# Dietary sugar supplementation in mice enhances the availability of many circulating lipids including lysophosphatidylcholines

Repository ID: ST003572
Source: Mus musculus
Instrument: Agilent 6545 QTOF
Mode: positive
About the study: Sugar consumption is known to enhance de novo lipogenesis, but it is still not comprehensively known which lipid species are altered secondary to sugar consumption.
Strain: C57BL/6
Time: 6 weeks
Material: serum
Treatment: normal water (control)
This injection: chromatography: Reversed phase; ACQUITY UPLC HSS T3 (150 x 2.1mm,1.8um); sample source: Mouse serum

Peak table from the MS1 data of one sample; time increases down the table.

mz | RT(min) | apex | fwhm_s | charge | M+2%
779.8 | 19.13 | 5.4e2 | 5 | - | -
826.6 | 19.14 | 1.5e3 | 5 | 1 | -
657.5 | 19.15 | 1.6e3 | 6 | - | -
339.3 | 19.15 | 4.2e2 | 5 | - | -
674.6 | 19.15 | 3.4e2 | 5 | - | -
831.6 | 19.15 | 3.1e2 | 3 | - | -
767.6 | 19.15 | 2.8e2 | 3 | - | -
848.6 | 19.15 | 7.7e2 | 6 | 1 | -
337.3 | 19.15 | 4.5e2 | 10 | - | -
601.5 | 19.15 | 4.1e2 | 4 | 1 | -
388.4 | 19.15 | 3.5e2 | 5 | - | -
805.6 | 19.16 | 1.4e3 | 6 | - | -
658.5 | 19.17 | 8.0e2 | 6 | 1 | -
704.5 | 19.17 | 3.9e2 | 11 | - | -
660.5 | 19.17 | 3.7e2 | 18 | - | -
849.6 | 19.18 | 3.9e2 | 2 | - | -
514.4 | 19.18 | 3.8e2 | 4 | - | -
722.5 | 19.18 | 3.6e2 | 6 | - | -
779.8 | 19.27 | 7.0e2 | 5 | 1 | -
572.4 | 19.28 | 4.5e2 | 51 | - | -
714.6 | 19.29 | 9.9e2 | 7 | 1 | -
808.6 | 19.29 | 4.8e2 | 6 | - | -
782.6 | 19.29 | 4.7e2 | 5 | - | -
793.8 | 19.29 | 4.1e2 | 2 | - | -
564.4 | 19.30 | 7.8e2 | 5 | 1 | -
850.7 | 19.30 | 6.6e2 | 6 | - | -
674.6 | 19.30 | 5.3e2 | 6 | 1 | -
818.6 | 19.30 | 1.0e3 | 5 | 1 | -
766.6 | 19.30 | 5.1e2 | 5 | - | -
828.6 | 19.31 | 1.3e3 | 6 | 1 | -
741.6 | 19.31 | 6.9e2 | 6 | 1 | -
936.6 | 19.31 | 3.7e2 | 15 | - | -
792.6 | 19.32 | 8.0e2 | 3 | 1 | -
850.6 | 19.32 | 8.0e2 | 6 | 1 | -
828.7 | 19.32 | 3.8e2 | 6 | - | -
440.4 | 19.32 | 3.1e2 | 3 | - | -
283.3 | 19.33 | 6.7e2 | 17 | - | -
824.6 | 19.33 | 4.4e2 | 12 | 1 | -
159.0 | 19.33 | 4.4e2 | 3 | - | -
177.0 | 19.33 | 2.9e2 | 3 | - | -
